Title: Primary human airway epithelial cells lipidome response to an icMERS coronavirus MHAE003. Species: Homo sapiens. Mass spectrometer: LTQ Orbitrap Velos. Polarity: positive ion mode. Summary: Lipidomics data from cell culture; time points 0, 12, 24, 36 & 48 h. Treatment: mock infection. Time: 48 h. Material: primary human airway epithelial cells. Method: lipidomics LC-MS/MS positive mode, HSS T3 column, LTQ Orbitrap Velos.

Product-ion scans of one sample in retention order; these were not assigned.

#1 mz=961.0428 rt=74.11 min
[943.787,38]; [942.058,42]; [921.958,44]; [906.031,36]; [899.976,83];
[691.506,81]; [503.083,39]; [439.234,76]; [283.157,43]; [239.278,34];
[210.001,36]; [203.143,100]; [189.127,52]; [185.097,35]; [149.133,44];
[139.169,39]; [138.975,38]; [123.116,97]; [113.963,35]; [113.059,35];
[111.117,52]; [97.101,71]

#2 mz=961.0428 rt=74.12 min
[945.056,4]; [944.200,100]; [943.382,52]; [942.426,23]; [930.307,3];
[929.353,3]; [926.252,73]; [925.435,10]; [916.419,3]; [914.825,3];
[908.198,11]; [905.324,5]; [903.370,3]; [901.375,4]; [900.388,9];
[899.456,4]; [898.342,5]; [661.872,6]; [635.984,6]; [635.021,4];
[606.986,3]; [577.883,5]

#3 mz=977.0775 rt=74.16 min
[960.221,7]; [959.329,100]; [958.380,8]; [942.296,9]; [941.376,11];
[703.973,16]; [689.873,3]; [677.870,16]; [675.849,7]; [605.737,4];
[577.716,12]

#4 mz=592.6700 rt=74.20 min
[592.674,100]; [338.377,1]

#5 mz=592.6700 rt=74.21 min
[462.711,100]

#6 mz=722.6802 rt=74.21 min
[632.706,100]; [604.681,8]; [576.646,59]; [553.139,6]; [548.608,7];
[532.031,6]; [471.114,6]; [412.675,5]; [352.392,14]; [344.356,9];
[338.378,28]; [328.361,8]; [326.325,5]; [314.012,7]; [297.885,7];
[291.231,6]; [280.015,5]; [218.878,5]; [184.075,8]; [133.086,11];
[109.102,6]; [91.880,5]

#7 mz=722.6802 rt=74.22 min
[706.801,4]; [705.872,75]; [705.173,47]; [704.183,28]; [676.818,4];
[676.076,7]; [664.826,8]; [663.771,4]; [662.698,7]; [647.062,5];
[635.069,9]; [633.904,6]; [633.026,100]; [632.304,4]; [622.734,5];
[620.938,4]; [604.890,10]; [592.957,4]; [576.899,54]; [548.901,7];
[370.876,5]; [367.984,5]

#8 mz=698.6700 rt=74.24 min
[681.801,43]; [680.996,62]; [680.224,22]; [663.127,13]; [640.701,10];
[638.788,12]; [581.888,100]; [580.829,58]; [567.878,17]; [566.926,9];
[553.911,13]; [552.995,17]; [510.615,7]; [390.667,8]

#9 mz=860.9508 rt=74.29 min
[844.844,3]; [844.154,100]; [843.275,52]; [842.323,7]; [604.939,3];
[577.011,5]; [548.798,6]

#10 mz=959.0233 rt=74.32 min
[943.279,35]; [942.269,14]; [941.314,9]; [925.282,100]; [924.539,10];
[907.271,13]; [886.397,4]

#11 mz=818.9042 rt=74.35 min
[802.124,100]; [801.191,93]; [633.825,13]; [562.892,19]; [552.804,5];
[534.752,7]

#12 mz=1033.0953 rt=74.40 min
[1016.260,28]; [1015.322,100]; [1014.642,23]; [1001.031,11]; [999.991,69];
[998.409,17]; [997.319,12]; [984.154,13]; [980.434,8]; [978.212,9];
[977.230,50]; [975.385,9]; [973.985,7]; [973.175,15]; [970.371,19];
[969.440,13]; [968.481,10]; [963.215,12]; [950.255,7]; [777.156,18];
[776.266,11]; [775.232,11]

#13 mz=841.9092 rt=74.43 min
[825.105,6]; [824.110,100]; [786.002,8]; [772.027,15]; [758.131,10];
[730.035,9]; [716.024,9]; [702.088,6]; [687.957,12]; [674.028,8];
[660.027,6]; [645.882,5]; [631.867,9]; [617.928,8]; [603.902,10];
[589.962,11]; [576.003,5]; [561.780,7]; [533.676,8]; [477.710,5];
[463.721,5]; [435.704,6]

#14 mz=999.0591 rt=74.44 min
[982.052,100]; [949.907,53]; [747.509,59]; [734.563,41]; [609.272,42];
[567.714,37]; [558.801,37]; [532.220,38]; [514.547,38]; [427.256,36];
[394.357,46]; [362.678,38]; [355.852,39]; [329.313,43]; [291.152,48];
[260.298,43]; [228.007,40]; [226.837,42]; [217.140,37]; [109.101,52];
[105.130,44]; [95.086,60]

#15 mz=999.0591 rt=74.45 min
[984.149,3]; [983.330,16]; [982.330,100]; [981.473,6]; [968.413,4];
[966.495,3]; [965.290,7]; [964.320,11]; [958.172,6]; [954.302,4];
[944.307,8]; [942.307,5]; [941.616,3]; [940.259,8]; [893.458,3];
[715.886,4]

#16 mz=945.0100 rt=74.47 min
[928.301,100]; [927.290,62]; [926.333,27]; [910.280,38]; [909.351,12];
[901.279,5]; [899.340,5]; [889.306,6]; [887.265,7]; [885.288,7];
[857.331,4]; [832.230,7]; [831.300,8]; [679.097,5]; [660.988,18];
[651.034,9]; [632.985,7]; [622.928,14]; [620.972,4]; [606.950,7];
[604.943,13]; [566.843,10]

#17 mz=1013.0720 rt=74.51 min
[996.061,100]; [957.942,48]; [667.740,32]; [537.509,35]; [537.150,37];
[240.899,31]; [236.165,42]; [225.008,37]; [178.856,34]; [162.092,35]

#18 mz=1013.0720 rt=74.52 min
[997.338,21]; [996.232,100]; [986.331,5]; [980.484,6]; [979.398,8];
[978.334,15]; [959.896,4]; [958.248,16]; [954.230,4]; [940.443,4];
[926.179,3]; [884.169,3]

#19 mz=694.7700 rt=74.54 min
[677.278,13]; [676.121,100]; [381.678,9]; [380.665,7]

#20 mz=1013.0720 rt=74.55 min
[995.057,100]; [956.937,82]; [725.657,38]; [693.766,40]; [666.025,43];
[649.902,32]; [535.269,27]; [535.230,27]; [462.331,34]; [440.345,33];
[378.256,28]; [248.222,29]; [230.751,32]; [191.167,37]; [136.040,32];
[132.158,29]; [123.117,56]; [120.154,30]; [117.866,29]; [111.118,39]

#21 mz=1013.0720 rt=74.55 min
[997.130,3]; [996.354,24]; [995.386,100]; [994.371,8]; [978.382,11];
[977.252,6]; [971.398,6]; [967.400,4]; [957.343,29]; [956.134,7];
[955.240,7]; [954.248,4]; [953.367,5]; [939.392,5]; [937.156,4];
[803.157,3]; [689.000,4]

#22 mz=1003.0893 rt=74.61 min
[986.411,40]; [985.406,100]; [984.750,15]; [976.404,5]; [972.984,7];
[971.406,5]; [968.357,22]; [967.387,19]; [961.075,6]; [959.709,8];
[956.499,5]; [947.493,9]; [945.232,7]; [943.276,9]; [924.615,8];
[757.364,5]; [703.052,6]; [679.055,6]; [677.991,7]; [662.990,6];
[634.993,7]; [591.987,5]

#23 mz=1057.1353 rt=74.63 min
[1040.329,42]; [1039.407,100]; [1038.385,8]; [1029.437,4]; [1025.493,6];
[1022.392,13]; [1021.428,15]; [1011.297,4]; [1001.306,33]; [1000.520,10];
[999.349,4]; [997.195,13]; [805.773,8]; [803.609,4]; [786.101,6];
[758.065,24]; [755.913,5]; [729.954,7]; [701.908,7]; [687.893,6];
[673.849,4]; [603.759,11]

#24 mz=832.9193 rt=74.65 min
[832.922,100]; [814.909,4]; [706.134,1]; [601.599,1]; [523.811,1];
[390.379,1]; [356.389,10]; [352.392,2]; [338.374,1]; [328.357,9];
[324.361,2]; [320.347,1]; [300.326,22]; [296.331,4]; [282.314,3];
[272.295,7]; [268.298,2]; [184.074,2]; [97.101,1]

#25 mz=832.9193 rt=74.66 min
[816.213,57]; [815.168,100]; [814.163,5]; [798.269,5]; [787.250,5];
[773.039,5]; [576.891,5]; [355.292,9]; [324.732,4]

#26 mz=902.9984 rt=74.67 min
[886.222,100]; [885.268,76]; [884.352,41]; [868.168,7]; [867.253,6];
[845.160,11]; [843.252,12]; [842.469,6]; [666.989,30]; [665.990,13];
[651.054,8]; [647.001,7]; [604.833,5]; [603.796,42]; [603.190,6];
[594.894,13]; [590.893,8]; [589.931,9]; [577.841,6]; [575.854,7];
[547.893,7]; [356.655,5]

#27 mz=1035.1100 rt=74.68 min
[1035.102,100]; [978.890,10]; [828.720,4]; [791.805,4]; [665.737,9];
[610.670,5]; [600.776,4]; [554.103,3]; [531.740,4]; [458.352,4];
[373.061,3]; [184.073,6]; [169.197,4]; [123.117,4]; [112.863,3];
[109.101,9]; [106.911,4]; [95.086,5]

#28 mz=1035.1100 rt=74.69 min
[1018.424,17]; [1017.335,100]; [1016.507,18]; [1001.824,22]; [1000.384,7];
[999.491,6]; [991.268,5]; [988.669,5]; [986.265,8]; [979.329,43];
[978.348,14]; [977.334,5]; [975.022,7]; [970.416,7]; [952.326,6];
[951.250,5]; [949.916,7]; [923.247,5]; [909.323,5]; [696.802,6];
[666.027,29]; [665.019,20]

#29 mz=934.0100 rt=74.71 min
[917.283,100]; [916.310,25]; [915.391,10]; [874.086,3]; [201.220,13]

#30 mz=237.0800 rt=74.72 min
[237.083,11]; [195.036,100]; [134.979,4]; [116.968,36]

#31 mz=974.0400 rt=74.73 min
[941.747,60]; [928.913,69]; [662.583,55]; [588.706,55]; [377.221,53];
[336.043,55]; [259.747,95]; [259.205,100]; [233.943,55]; [213.779,51];
[213.774,53]; [138.053,57]; [130.140,61]; [95.086,91]

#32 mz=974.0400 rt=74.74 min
[957.296,100]; [956.335,12]; [955.481,5]; [939.305,13]

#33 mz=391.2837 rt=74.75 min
[374.352,3]; [373.439,23]; [333.319,4]; [331.384,5]; [279.245,100];
[261.250,16]; [167.086,21]; [149.108,99]

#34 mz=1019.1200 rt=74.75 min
[1000.914,100]; [890.501,51]; [881.641,47]; [863.423,45]; [769.653,46];
[727.972,45]; [520.131,48]; [503.051,54]; [441.431,40]; [338.029,45];
[274.799,41]; [254.874,49]; [228.935,46]; [166.836,46]; [142.883,42]

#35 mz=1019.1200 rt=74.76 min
[1002.383,10]; [1001.367,100]; [1000.538,7]; [984.339,7]; [983.369,8];
[964.216,10]; [963.316,4]

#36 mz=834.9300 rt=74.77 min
[834.929,100]; [816.917,5]; [815.911,3]; [358.395,2]; [357.392,6];
[356.389,6]; [353.397,2]; [352.393,1]; [329.361,6]; [328.357,6];
[324.362,1]; [302.332,3]; [301.329,14]; [300.326,18]; [297.335,4];
[296.331,4]; [283.319,2]; [282.316,2]; [273.298,5]; [272.295,8];
[269.303,1]; [268.300,2]

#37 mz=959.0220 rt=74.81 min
[942.351,100]; [941.326,30]; [940.300,11]; [924.276,97]; [923.380,7];
[906.264,13]

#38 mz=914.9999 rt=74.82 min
[898.228,62]; [897.267,100]; [896.270,22]; [883.287,5]; [880.286,26];
[879.220,4]; [873.284,7]; [872.247,6]; [859.275,8]; [858.172,8];
[857.168,23]; [856.210,4]; [855.272,5]; [831.144,11]; [817.195,10];
[789.169,4]; [648.970,5]; [631.006,11]; [578.925,5]; [575.814,4];
[574.773,4]; [536.774,7]

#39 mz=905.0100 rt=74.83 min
[905.018,100]; [887.001,9]; [885.993,10]; [753.667,3]; [669.932,3];
[647.732,6]; [605.558,4]; [595.661,10]; [594.648,5]; [591.664,8];
[440.281,3]; [386.767,3]; [356.383,4]; [353.423,3]; [170.119,3];
[124.111,4]

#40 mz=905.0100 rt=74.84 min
[888.916,6]; [888.191,100]; [887.316,70]; [886.284,27]; [873.097,7];
[870.033,5]; [859.173,7]; [846.539,5]; [844.890,7]; [648.891,6];
[647.845,11]; [633.822,4]; [605.808,25]; [604.891,9]; [603.882,10];
[596.952,6]; [595.860,9]; [591.932,8]; [590.923,5]; [577.908,7];
[550.773,4]; [548.812,10]

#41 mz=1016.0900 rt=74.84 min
[998.082,18]; [963.483,11]; [949.576,12]; [869.857,10]; [845.143,14];
[809.299,11]; [646.142,13]; [618.982,10]; [486.033,11]; [461.812,13];
[382.673,10]; [326.978,9]; [217.165,10]; [217.122,100]; [189.092,14];
[125.952,10]; [110.095,12]; [107.992,11]; [106.965,11]; [105.949,11]

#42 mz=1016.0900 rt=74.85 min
[999.401,35]; [998.368,100]; [997.534,17]; [984.061,8]; [982.560,5];
[981.354,28]; [980.373,7]; [960.308,18]; [959.295,6]; [958.323,5];
[957.147,4]; [956.104,10]; [943.508,5]; [940.177,4]; [904.244,6];
[886.217,4]; [834.178,4]; [764.094,4]; [748.125,5]; [689.428,4];
[646.328,4]; [442.833,4]

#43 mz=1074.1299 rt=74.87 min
[1058.261,43]; [1057.353,68]; [1056.529,12]; [1040.456,20]; [1039.640,16];
[1028.163,100]; [1022.514,11]; [1019.327,37]; [1018.567,14]; [1016.262,9];
[1015.198,13]; [1012.601,15]; [998.110,29]; [819.230,9]; [818.193,17];
[817.195,11]; [793.946,18]; [737.914,46]; [718.944,8]; [717.926,6];
[709.885,9]; [625.739,8]

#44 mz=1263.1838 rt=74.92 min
[1246.599,100]; [1245.697,64]; [1244.690,20]; [1217.608,8]; [1206.494,6];
[1203.733,15]; [1189.679,6]; [1173.594,6]; [1164.373,7]; [1122.529,6];
[1096.503,7]; [1090.482,11]; [1078.512,6]; [1022.193,7]; [960.243,13];
[892.143,6]; [876.171,5]; [850.298,6]; [682.022,7]; [680.826,5];
[658.598,7]; [381.418,6]

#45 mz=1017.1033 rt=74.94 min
[1002.147,7]; [1001.345,100]; [1000.388,94]; [999.741,37]; [990.290,6];
[988.307,8]; [983.440,37]; [982.521,7]; [976.424,5]; [973.699,6];
[965.370,31]; [963.026,5]; [962.267,7]; [960.192,7]; [958.189,6];
[948.413,5]; [942.234,6]; [856.140,5]; [850.337,6]; [681.905,10];
[662.963,5]; [611.897,7]

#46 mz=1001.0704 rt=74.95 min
[985.274,26]; [984.371,53]; [983.552,8]; [972.517,5]; [968.213,15];
[967.396,100]; [966.793,16]; [949.265,13]; [946.330,8]; [942.271,5];
[928.293,12]; [890.342,4]; [676.978,3]; [539.845,6]; [538.929,6]

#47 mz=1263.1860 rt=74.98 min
[1251.214,8]; [1248.568,100]; [1247.671,61]; [1246.733,28]; [1237.828,7];
[1228.513,8]; [1219.732,8]; [1207.817,19]; [1207.021,7]; [1205.723,19];
[1203.664,9]; [1192.516,8]; [1133.689,11]; [1009.375,11]; [990.214,6];
[955.815,10]; [887.063,11]; [784.192,8]; [688.908,6]; [680.939,9];
[678.927,8]; [646.976,7]

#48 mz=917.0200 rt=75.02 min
[900.215,100]; [899.237,93]; [898.273,22]; [887.509,4]; [883.317,4];
[882.186,20]; [881.136,12]; [875.223,3]; [871.241,5]; [859.104,9];
[858.034,4]; [857.106,10]; [819.420,4]; [818.242,7]; [804.321,5];
[649.214,3]; [632.982,5]; [632.016,4]; [609.090,4]; [594.928,7];
[593.955,3]; [537.836,6]

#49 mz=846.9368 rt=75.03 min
[830.191,54]; [829.217,100]; [661.843,15]; [591.879,8]; [590.855,31];
[534.873,16]

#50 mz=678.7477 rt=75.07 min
[662.566,3]; [661.850,57]; [660.990,100]; [660.286,10]; [635.077,8];
[622.918,3]; [620.767,6]; [619.857,3]; [618.845,7]; [590.876,9];
[548.788,12]; [524.830,4]; [520.842,4]; [506.766,6]; [482.733,3];
[440.702,5]; [422.670,3]; [301.288,16]; [273.004,25]

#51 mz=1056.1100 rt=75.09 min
[1039.434,14]; [1038.441,100]; [1037.506,17]; [1028.591,3]; [1026.363,5];
[1024.496,4]; [1022.458,4]; [1021.469,12]; [1020.470,9]; [1014.459,4];
[1012.436,3]; [1011.382,4]; [1003.475,3]; [1001.300,4]; [1000.359,20];
[999.396,4]; [996.421,8]; [982.487,4]; [803.869,6]; [772.162,3]

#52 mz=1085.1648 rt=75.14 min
[1085.158,32]; [1067.176,9]; [884.998,3]; [264.798,3]; [184.073,100];
[118.030,3]; [109.101,4]; [95.086,4]

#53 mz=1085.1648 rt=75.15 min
[1068.423,34]; [1067.484,100]; [1066.622,12]; [1057.384,6]; [1050.524,9];
[1049.537,14]; [1038.297,16]; [1029.318,14]; [1028.347,8]; [1027.358,5];
[1026.248,6]; [1025.283,12]; [1022.529,4]; [833.860,4]; [832.923,10];
[831.822,4]; [799.987,4]; [786.167,14]; [758.107,4]; [730.035,5];
[688.067,5]; [603.797,6]

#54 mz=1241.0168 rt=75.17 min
[1224.574,4]; [1223.590,100]; [1222.724,36]; [1209.587,4]; [1205.633,5];
[1199.647,5]; [1181.618,10]; [1168.607,4]; [1164.541,4]; [1109.587,4];
[1024.677,4]; [969.535,4]; [887.068,6]; [780.002,4]; [708.836,5];
[694.975,7]; [685.648,4]; [680.898,60]; [666.924,6]; [653.822,3];
[652.661,17]; [638.916,9]

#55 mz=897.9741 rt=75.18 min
[881.221,11]; [880.258,100]; [879.552,10]; [856.138,7]; [842.289,9];
[840.200,11]; [828.230,8]; [814.286,9]; [800.208,11]; [772.180,9];
[758.080,9]; [744.080,9]; [730.089,8]; [716.091,8]; [702.068,8];
[687.990,9]; [673.989,8]; [660.016,7]; [617.970,8]; [603.919,7];
[589.927,8]; [575.940,8]

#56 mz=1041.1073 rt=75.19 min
[1024.112,69]; [985.979,58]; [922.827,52]; [837.975,49]; [793.935,56];
[781.390,48]; [759.883,45]; [487.076,50]; [440.349,50]; [301.365,42];
[301.160,46]; [284.294,97]; [243.174,100]

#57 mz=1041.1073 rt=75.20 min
[1025.440,8]; [1024.427,100]; [1023.433,9]; [1010.463,3]; [1007.369,7];
[1006.383,8]; [1000.438,3]; [986.342,7]; [984.340,5]; [983.171,3];
[982.145,5]; [980.367,3]; [789.187,3]

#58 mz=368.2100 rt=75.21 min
[351.324,33]; [350.428,100]; [326.243,11]; [311.349,13]; [310.307,10];
[309.200,6]; [291.337,4]; [287.906,4]; [281.329,5]; [264.292,3];
[244.216,3]; [228.235,4]; [221.282,6]; [188.039,3]; [157.023,3];
[153.086,5]; [151.192,4]; [144.188,4]; [125.135,3]; [117.157,4];
[115.150,4]; [97.129,4]

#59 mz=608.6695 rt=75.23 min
[591.919,36]; [590.923,100]

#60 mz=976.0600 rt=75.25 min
[959.965,4]; [959.290,100]; [958.301,17]; [957.428,8]; [941.307,8];
[201.182,5]
